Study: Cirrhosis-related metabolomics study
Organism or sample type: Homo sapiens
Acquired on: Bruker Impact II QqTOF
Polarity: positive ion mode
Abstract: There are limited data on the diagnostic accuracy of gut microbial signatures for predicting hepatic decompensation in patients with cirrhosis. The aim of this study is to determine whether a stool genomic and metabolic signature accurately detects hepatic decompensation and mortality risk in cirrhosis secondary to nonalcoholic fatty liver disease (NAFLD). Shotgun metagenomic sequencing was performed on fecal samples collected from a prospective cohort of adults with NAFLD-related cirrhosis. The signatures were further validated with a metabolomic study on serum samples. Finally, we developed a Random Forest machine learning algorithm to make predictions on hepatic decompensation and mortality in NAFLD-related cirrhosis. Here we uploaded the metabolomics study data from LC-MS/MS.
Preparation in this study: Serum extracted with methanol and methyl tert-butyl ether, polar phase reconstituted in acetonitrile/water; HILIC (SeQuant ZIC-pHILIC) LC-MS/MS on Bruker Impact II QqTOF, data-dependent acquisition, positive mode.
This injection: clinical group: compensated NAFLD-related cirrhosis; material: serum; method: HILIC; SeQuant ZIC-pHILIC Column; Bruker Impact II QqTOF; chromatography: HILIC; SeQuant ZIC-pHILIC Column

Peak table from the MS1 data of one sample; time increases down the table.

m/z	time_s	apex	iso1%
818.075	225	1.2e3	-
712.914	225	1.2e3	-
741.935	225	1.1e3	-
738.529	225	1.1e3	-
927.155	225	1.0e3	-
886.631	225	9.8e2	-
770.957	225	8.8e2	-
748.334	228	2.1e3	-
724.917	228	1.8e3	-
731.121	228	1.5e3	-
768.356	228	1.5e3	-
710.108	228	1.5e3	-
695.492	228	1.3e3	-
728.316	228	1.3e3	-
835.396	228	9.0e2	-
601.342	231	2.4e3	-
759.743	231	2.3e3	-
792.162	231	2.1e3	-
393.247	231	2.0e3	-
774.949	231	1.9e3	-
774.354	231	1.8e3	-
730.921	231	1.8e3	-
760.142	231	1.8e3	-
774.153	231	1.8e3	-
411.259	231	1.6e3	-
753.738	231	1.6e3	-
905.629	231	1.4e3	-
702.337	231	1.3e3	-
771.152	231	1.2e3	-
741.028	231	1.1e3	-
454.302	231	9.4e2	-
762.744	234	2.3e3	-
777.750	234	2.3e3	-
751.336	234	2.0e3	-
736.724	234	1.9e3	-
742.328	234	1.8e3	-
739.329	234	1.8e3	-
747.935	234	1.7e3	-
786.756	234	1.6e3	-
766.139	234	1.5e3	-
710.505	234	1.4e3	-
736.191	234	1.4e3	-
723.850	234	1.3e3	86
342.219	234	1.3e3	-
736.923	234	1.3e3	-
718.715	234	1.1e3	-
476.285	237	2.2e3	-
217.150	237	2.0e3	-
131.123	237	1.9e3	-
726.514	237	1.6e3	-
416.323	237	1.4e3	-
841.396	237	1.3e3	-
719.178	237	1.3e3	-
199.138	237	1.3e3	-
751.735	237	1.1e3	-
734.019	237	1.1e3	-
696.095	237	1.1e3	-
217.113	240	2.3e3	-
757.140	240	2.2e3	-
768.547	240	2.2e3	-
783.357	240	2.1e3	-
785.960	240	1.7e3	-
853.803	240	1.6e3	-
771.950	240	1.6e3	-
912.643	240	1.6e3	-
897.634	240	1.3e3	-
709.502	240	1.3e3	-
713.704	240	1.2e3	-
828.578	240	1.2e3	-
952.668	240	1.1e3	-
796.561	240	1.1e3	-
823.588	240	1.0e3	-
779.758	240	1.0e3	-
912.392	240	9.6e2	-
760.537	243	2.4e3	-
281.166	243	2.3e3	-
754.136	243	2.0e3	-
170.123	243	1.9e3	-
847.799	243	1.8e3	-
815.179	243	1.7e3	-
728.517	243	1.7e3	65
779.958	243	1.6e3	-
734.122	243	1.5e3	-
739.924	243	1.5e3	-
839.194	243	1.4e3	-
724.013	243	1.3e3	91
736.360	243	1.2e3	-
684.988	243	1.2e3	-
865.363	243	1.1e3	-
759.941	246	2.4e3	-
777.352	246	2.3e3	-
801.167	246	2.2e3	-
800.969	246	2.2e3	-
800.769	246	2.2e3	-
803.972	246	2.1e3	-
774.752	246	2.1e3	-
780.156	246	2.0e3	56
830.583	246	1.9e3	-
768.946	246	1.9e3	-
823.987	246	1.8e3	-
